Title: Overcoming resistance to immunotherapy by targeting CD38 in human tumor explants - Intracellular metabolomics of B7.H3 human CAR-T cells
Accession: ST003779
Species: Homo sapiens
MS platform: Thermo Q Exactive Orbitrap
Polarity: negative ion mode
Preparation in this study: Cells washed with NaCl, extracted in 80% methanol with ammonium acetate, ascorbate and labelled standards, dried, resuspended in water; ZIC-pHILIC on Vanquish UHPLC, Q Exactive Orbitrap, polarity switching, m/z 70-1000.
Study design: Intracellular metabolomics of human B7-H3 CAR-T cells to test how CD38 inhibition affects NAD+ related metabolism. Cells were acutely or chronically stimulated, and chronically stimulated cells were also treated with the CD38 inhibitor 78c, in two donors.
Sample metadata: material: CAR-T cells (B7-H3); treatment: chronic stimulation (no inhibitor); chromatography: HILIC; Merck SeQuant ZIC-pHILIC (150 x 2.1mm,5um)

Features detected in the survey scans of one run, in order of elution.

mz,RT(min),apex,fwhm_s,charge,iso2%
234.088,3.00,1.6e5,63,-,-
225.051,3.02,5.6e5,22,-,-
178.051,3.02,4.8e5,19,-,-
241.035,3.02,1.8e5,21,-,-
209.009,3.04,2.0e5,15,-,-
211.024,3.04,1.8e5,19,-,-
142.051,3.06,1.9e5,21,-,-
195.041,3.10,1.0e6,17,-,-
186.040,3.10,2.5e5,20,-,-
139.051,3.17,5.6e5,19,-,-
123.902,3.17,5.3e5,33,-,-
161.045,3.17,4.8e5,19,-,-
205.035,3.17,4.4e5,26,-,-
181.025,3.17,2.7e5,14,-,-
236.067,3.17,2.5e5,64,-,-
176.056,3.17,1.5e5,9,-,-
198.040,3.19,1.0e6,19,1,-
253.046,3.19,7.7e5,44,-,-
337.115,3.19,2.2e5,35,-,-
114.936,3.19,2.0e5,24,-,-
125.900,3.19,1.8e5,17,-,-
179.046,3.21,9.0e5,63,1,-
165.030,3.21,4.3e5,37,-,-
105.936,3.21,2.5e5,17,-,-
251.067,3.21,2.2e5,17,-,-
249.051,3.21,1.7e5,16,-,-
232.924,3.23,1.0e6,6,-,-
132.056,3.23,9.3e5,7,-,-
163.062,3.23,5.2e5,8,-,-
214.035,3.23,4.8e5,13,-,-
370.869,3.23,3.3e5,6,-,-
292.891,3.23,3.2e5,6,-,-
310.901,3.23,2.9e5,6,-,-
210.060,3.23,2.5e5,35,-,-
144.056,3.23,1.8e5,7,-,-
206.093,3.23,1.6e5,58,-,-
358.880,3.23,1.4e5,77,-,-
130.931,3.25,2.0e5,19,-,-
208.048,3.25,1.7e5,24,-,-
256.046,3.27,5.6e5,35,-,-
199.024,3.27,4.5e5,21,-,-
285.025,3.27,2.1e5,14,-,-
197.056,3.29,2.5e5,27,-,-
170.045,3.29,2.1e5,19,-,-
186.113,3.29,1.5e5,26,-,-
212.056,3.33,1.1e6,15,1,-
168.066,3.33,6.7e5,15,1,-
207.041,3.33,3.7e5,26,-,-
154.051,3.33,3.2e5,48,-,-
180.030,3.33,2.2e5,22,-,-
152.035,3.33,2.2e5,25,-,-
226.035,3.35,8.1e5,18,1,-
182.046,3.35,7.6e5,20,1,-
223.024,3.35,5.2e5,21,1,-
185.056,3.35,3.0e5,20,-,-
170.009,3.35,2.1e5,16,-,-
138.056,3.35,1.8e5,16,-,-
150.056,3.35,1.6e5,16,-,-
196.025,3.35,1.4e5,57,-,-
257.030,3.37,8.4e5,16,1,-
237.051,3.37,6.3e5,21,-,-
217.028,3.37,2.2e5,18,-,-
260.041,3.37,1.9e5,16,-,-
286.104,3.39,1.5e5,19,-,-
194.057,3.41,2.5e5,28,-,-
132.056,3.45,1.1e6,7,-,-
135.030,3.45,9.6e5,12,-,-
117.019,3.45,7.1e5,15,-,-
89.024,3.45,7.1e5,14,-,-
217.035,3.45,4.0e5,18,-,-
161.009,3.45,3.9e5,12,-,-
168.030,3.47,3.8e5,18,-,-
270.072,3.47,3.2e5,23,-,-
168.999,3.47,2.6e5,13,-,-
203.067,3.47,1.7e5,23,-,-
124.991,3.49,6.0e5,12,-,-
139.076,3.49,3.2e5,12,-,-
119.035,3.51,1.8e5,31,-,-
275.040,3.51,1.5e5,21,-,-
121.052,3.52,1.3e6,7,-,-
171.067,3.52,9.9e5,7,-,-
232.924,3.52,9.0e5,8,-,-
159.067,3.52,6.6e5,7,-,-
147.067,3.52,6.0e5,7,-,-
202.073,3.52,4.7e5,7,-,-
144.056,3.52,3.6e5,7,-,-
184.062,3.52,3.2e5,42,-,-
135.067,3.52,2.8e5,11,-,-
203.093,3.52,2.3e5,12,-,-
355.067,3.52,2.0e5,30,-,-
190.073,3.52,1.9e5,15,-,-
243.099,3.52,1.8e5,11,-,-
242.104,3.52,1.7e5,11,-,-
335.099,3.52,1.6e5,28,-,-
254.078,3.54,4.5e5,20,-,-
270.061,3.54,2.0e5,21,-,-
82.041,3.56,5.1e5,19,-,-
108.020,3.56,4.0e5,7,-,-
160.062,3.56,2.2e5,9,-,-
108.039,3.56,1.6e5,16,-,-
200.056,3.58,4.3e5,30,-,-
284.041,3.60,5.5e5,20,1,-
313.056,3.60,2.4e5,34,-,-
189.040,3.60,2.0e5,16,-,-
87.045,3.62,9.9e5,20,-,-
243.050,3.62,9.2e5,23,1,-
283.057,3.62,5.0e5,22,1,-
203.019,3.62,4.0e5,19,-,-
126.019,3.62,3.7e5,36,-,-
299.040,3.62,2.8e5,27,-,-
325.020,3.62,2.6e5,17,-,-
185.046,3.62,2.1e5,64,-,-
225.040,3.62,1.6e5,26,-,-
311.040,3.62,1.4e5,17,-,-
111.056,3.64,5.4e5,19,-,-
169.017,3.70,2.1e5,19,-,-
163.062,3.72,9.1e5,9,-,-
186.078,3.72,4.1e5,5,-,-
393.023,3.72,1.4e5,12,-,-
81.046,3.74,4.5e5,121,-,-
221.030,3.74,4.2e5,29,-,-
125.072,3.74,3.7e5,27,-,-
315.045,3.74,3.3e5,16,-,-
350.051,3.74,2.6e5,34,-,-
157.014,3.74,1.7e5,20,-,-
115.003,3.76,7.1e5,28,-,-
420.991,3.76,2.3e5,27,-,-
183.041,3.76,1.9e5,26,-,-
154.014,3.78,1.2e6,19,1,-
73.029,3.78,9.5e5,12,-,-
359.043,3.78,3.7e5,8,-,-
83.014,3.78,2.9e5,13,-,-
251.912,3.78,2.2e5,15,-,-
267.031,3.78,1.8e5,6,-,-
124.004,3.80,5.0e5,15,-,-
124.040,3.80,1.7e5,36,-,-
211.024,3.80,1.6e5,37,-,-
253.910,3.80,1.5e5,16,-,-
87.008,3.82,5.2e5,14,-,-
194.049,3.85,6.1e5,23,-,-
247.045,3.85,4.2e5,26,-,-
133.991,3.85,3.4e5,14,-,-
255.051,3.85,1.5e5,13,-,-
336.083,3.87,1.4e5,27,-,-
228.051,3.89,8.5e5,29,1,-
153.030,3.89,7.8e5,20,-,-
185.009,3.89,7.7e5,19,-,-
213.051,3.89,5.9e5,20,-,-
123.050,3.89,1.4e5,28,-,-
224.019,3.91,6.4e5,15,-,-
125.035,3.91,3.5e5,29,-,-
182.093,3.91,2.4e5,24,-,-
194.045,3.95,1.2e6,23,-,-
192.033,3.95,7.3e5,32,-,-
258.061,3.95,5.6e5,44,-,-
429.027,3.95,4.5e5,42,-,-
204.051,3.95,3.7e5,25,-,-
164.035,3.97,2.0e5,21,-,-
370.868,3.99,2.3e5,12,-,-
277.056,4.03,3.0e5,21,-,-
114.056,4.03,1.7e5,39,-,-
115.040,4.05,7.1e5,29,-,-
122.048,4.05,3.7e5,31,-,-
153.060,4.05,2.3e5,21,-,-
294.109,4.05,1.6e5,98,-,-
108.033,4.07,3.3e5,30,-,-
246.033,4.07,2.0e5,20,-,-
241.046,4.09,4.2e5,27,-,-
153.061,4.09,2.2e5,18,-,-
155.071,4.09,2.1e5,31,-,-
168.050,4.09,1.7e5,74,-,-
436.016,4.09,1.5e5,35,-,-
129.030,4.10,1.8e5,32,-,-
170.045,4.12,1.1e6,29,1,-
139.051,4.12,9.3e5,44,-,-
198.040,4.12,5.0e5,27,-,-
123.051,4.12,3.2e5,18,-,-
154.064,4.12,3.0e5,25,-,-
534.116,4.12,2.0e5,20,-,-
152.059,4.12,1.5e5,32,-,-
167.046,4.14,7.0e5,30,-,-
486.136,4.14,5.2e5,15,1,-
93.046,4.14,3.9e5,28,-,-
354.987,4.14,2.4e5,22,-,-
123.052,4.16,3.5e5,21,-,-
438.014,4.16,1.4e5,35,-,-
455.023,4.18,3.5e5,38,-,-
267.062,4.18,2.9e5,34,-,-
153.072,4.18,2.1e5,23,-,-
103.040,4.18,1.6e5,29,-,-
533.112,4.20,8.2e5,23,-,-
655.127,4.20,3.2e5,15,-,-
153.073,4.20,2.6e5,29,-,-
217.022,4.20,2.6e5,32,-,-
277.044,4.20,2.1e5,37,-,-
466.149,4.20,2.0e5,30,-,-
339.083,4.20,1.8e5,58,-,-
811.167,4.20,1.7e5,13,-,-
256.059,4.20,1.5e5,29,-,-
247.033,4.22,9.6e5,30,-,-
399.056,4.22,3.5e5,21,1,-
123.060,4.24,3.2e5,27,-,-
371.126,4.24,2.7e5,10,-,-
174.067,4.24,2.5e5,40,-,-
241.083,4.24,2.0e5,40,-,-
442.114,4.24,1.7e5,14,-,-
239.067,4.24,1.6e5,32,-,-
123.062,4.24,1.6e5,34,-,-
443.111,4.26,6.9e5,14,1,-
437.013,4.26,5.7e5,39,-,-
283.029,4.26,3.2e5,15,-,-
124.053,4.26,3.0e5,32,-,-
152.054,4.26,2.1e5,40,-,-
429.078,4.26,1.9e5,37,-,-
286.028,4.26,1.6e5,22,-,-
597.168,4.26,1.5e5,30,-,-
155.082,4.28,6.6e5,24,-,-
179.054,4.28,2.0e5,21,-,-
281.077,4.28,1.8e5,22,-,-
339.100,4.28,1.5e5,20,-,-
366.121,4.28,1.5e5,14,-,-
108.045,4.28,1.5e5,52,-,-
232.924,4.30,1.0e6,5,-,-
171.067,4.30,9.6e5,5,-,-
120.056,4.30,7.5e5,42,-,-
130.041,4.30,7.2e5,5,-,-
105.045,4.30,4.8e5,46,-,-
367.105,4.30,4.0e5,12,-,-
177.078,4.30,4.0e5,9,-,-
200.094,4.30,3.5e5,9,-,-
255.099,4.30,2.9e5,8,-,-
107.044,4.30,2.8e5,9,-,-
94.977,4.30,1.8e5,105,-,-
188.057,4.30,1.7e5,49,-,-
203.057,4.30,1.6e5,21,-,-
94.978,4.30,1.4e5,10,-,-
153.990,4.32,3.8e5,15,-,-
241.035,4.34,5.2e5,20,-,-
532.141,4.34,3.9e5,34,-,-
215.056,4.34,3.0e5,34,-,-
86.025,4.34,2.6e5,168,-,-
257.981,4.34,2.6e5,31,-,-
359.035,4.34,2.4e5,37,-,-
299.026,4.34,1.9e5,34,-,-
409.079,4.34,1.8e5,17,-,-
224.056,4.34,1.6e5,25,-,-
285.025,4.35,1.2e6,20,-,-
95.980,4.35,1.2e6,273,-,-
103.003,4.35,1.0e6,20,-,-
195.041,4.35,4.6e5,28,-,-
107.061,4.35,2.6e5,31,-,-
306.985,4.35,2.3e5,30,-,-
82.030,4.35,1.7e5,199,-,-
153.996,4.35,1.7e5,28,-,-
96.009,4.35,1.5e5,30,-,-
134.047,4.39,6.4e5,14,1,-
238.035,4.41,1.9e5,38,-,-
230.086,4.41,1.8e5,21,-,-
208.028,4.43,1.3e6,22,-,-
193.061,4.45,6.0e5,46,-,-
477.099,4.45,4.1e5,14,-,-
307.112,4.47,1.1e6,61,-,-
218.103,4.47,5.1e5,38,-,-
445.073,4.47,2.3e5,13,-,-
215.067,4.49,3.4e5,22,-,-
369.046,4.49,1.7e5,14,-,-
142.014,4.51,2.6e5,10,-,-
194.093,4.51,2.0e5,56,-,-
211.024,4.53,7.1e5,13,-,-
228.126,4.53,5.1e5,54,-,-
243.014,4.53,2.1e5,10,-,-
121.052,4.57,1.2e6,5,-,-
163.062,4.57,1.2e6,5,-,-
154.947,4.57,1.1e6,5,-,-
157.052,4.57,1.0e6,5,-,-
148.051,4.57,1.0e6,5,-,-
171.067,4.57,9.9e5,5,-,-
118.041,4.57,8.3e5,5,-,-
370.868,4.57,8.0e5,9,-,-
133.052,4.57,7.7e5,6,-,-
159.067,4.57,7.6e5,5,-,-
175.062,4.57,7.5e5,5,-,-
310.901,4.57,7.2e5,10,-,-
130.041,4.57,7.0e5,6,-,-
292.891,4.57,6.4e5,9,-,-
199.072,4.57,5.9e5,22,-,-
186.078,4.57,5.5e5,5,-,-
147.067,4.57,5.4e5,6,-,-
177.078,4.57,5.2e5,5,-,-
202.073,4.57,5.0e5,6,-,-
150.067,4.57,4.8e5,6,-,-
189.078,4.57,4.8e5,7,-,-
162.067,4.57,4.7e5,6,-,-
198.078,4.57,4.5e5,10,-,-
216.089,4.57,4.3e5,6,-,-
187.062,4.57,4.1e5,6,-,-
172.062,4.57,4.1e5,5,-,-
200.094,4.57,3.6e5,9,-,-
201.078,4.57,3.3e5,6,-,-
214.073,4.57,3.2e5,10,-,-
173.957,4.57,3.0e5,5,-,-
146.072,4.57,3.0e5,12,-,-
430.835,4.57,3.0e5,10,-,-
146.036,4.57,2.9e5,17,-,-
138.067,4.57,2.9e5,19,-,-
225.089,4.57,2.9e5,5,-,-
228.089,4.57,2.8e5,19,-,-
210.078,4.57,2.8e5,13,-,-
149.046,4.57,2.7e5,21,-,-
196.062,4.57,2.7e5,10,-,-
144.056,4.57,2.7e5,15,-,-
233.924,4.57,2.6e5,10,-,-
190.073,4.57,2.5e5,8,-,-
174.954,4.57,2.4e5,9,-,-
185.083,4.57,2.4e5,10,-,-
164.046,4.57,2.3e5,15,-,-
116.025,4.57,2.3e5,8,-,-
203.093,4.57,2.2e5,7,-,-
191.093,4.57,2.2e5,8,-,-
183.067,4.57,2.2e5,16,-,-
237.089,4.57,2.1e5,29,-,-
205.073,4.57,1.9e5,15,-,-
243.099,4.57,1.9e5,36,-,-
226.073,4.57,1.8e5,25,-,-
212.094,4.57,1.7e5,14,-,-
218.067,4.57,1.7e5,8,-,-
191.057,4.57,1.5e5,36,-,-
115.999,4.57,1.5e5,23,-,-
337.115,4.57,1.5e5,16,-,-
239.104,4.57,1.4e5,13,-,-
240.088,4.57,1.4e5,8,-,-
187.025,4.61,3.1e5,29,-,-
496.076,4.61,1.9e5,16,-,-
166.998,4.61,1.7e5,29,-,-
269.030,4.62,9.4e5,25,1,-
319.030,4.62,5.6e5,20,-,-
468.991,4.62,3.8e5,24,1,-
185.009,4.62,3.6e5,24,-,-
157.014,4.62,3.0e5,43,-,-
404.046,4.62,2.9e5,14,-,-
390.018,4.62,2.3e5,24,-,-
487.053,4.62,1.7e5,17,-,-
520.093,4.62,1.5e5,10,-,-
115.070,4.64,1.1e6,14,-,-
303.035,4.64,6.1e5,21,1,-
135.029,4.64,5.3e5,22,-,-
112.051,4.64,4.9e5,14,-,-
139.003,4.64,4.2e5,27,-,-
174.016,4.64,3.2e5,20,-,-
313.037,4.64,3.0e5,22,-,-
583.074,4.64,2.6e5,12,-,-
180.077,4.64,2.3e5,20,-,-
391.014,4.66,8.8e5,25,1,-
145.014,4.66,8.1e5,25,-,-
575.089,4.66,7.6e5,14,1,-
443.063,4.66,7.5e5,14,1,-
225.040,4.66,7.4e5,24,-,-
219.050,4.66,3.2e5,32,-,-
166.051,4.66,2.5e5,24,-,-
252.051,4.66,2.4e5,22,-,-
213.040,4.66,2.3e5,31,-,-
321.046,4.66,2.1e5,27,-,-
184.025,4.66,1.8e5,19,-,-
525.099,4.66,1.7e5,24,-,-
302.051,4.66,1.7e5,45,-,-
276.072,4.66,1.6e5,25,-,-
189.004,4.68,1.0e6,30,-,-
315.035,4.68,5.5e5,25,-,-
183.029,4.68,4.8e5,22,-,-
125.024,4.68,4.6e5,34,-,-
240.051,4.68,3.1e5,30,-,-
155.002,4.68,2.1e5,19,-,-
442.066,4.68,2.0e5,12,-,-
479.068,4.68,1.8e5,37,-,-
122.061,4.68,1.7e5,14,-,-
289.036,4.68,1.7e5,13,-,-
168.030,4.68,1.6e5,85,-,-
639.151,4.68,1.6e5,28,-,-
117.019,4.70,1.2e6,32,-,-
85.029,4.70,1.1e6,19,-,-
210.040,4.70,8.6e5,19,1,-
199.024,4.70,5.7e5,85,-,-
350.036,4.70,4.3e5,29,-,-
433.062,4.70,3.8e5,21,-,-
328.980,4.70,2.4e5,22,-,-
112.971,4.70,2.4e5,15,-,-
183.006,4.70,1.6e5,14,-,-
347.042,4.70,1.5e5,17,-,-
245.010,4.70,1.4e5,13,-,-
303.053,4.72,1.9e5,13,-,-
153.019,4.74,4.7e5,37,-,-
331.047,4.74,3.2e5,43,-,-
213.088,4.74,3.1e5,22,-,-
148.040,4.74,1.7e5,211,-,-
277.056,4.76,2.2e5,51,-,-
221.030,4.78,8.1e5,35,-,-
337.067,4.78,3.6e5,36,-,-
133.014,4.78,1.8e5,72,-,-
261.024,4.78,1.6e5,25,-,-
130.051,4.80,2.0e5,51,-,-
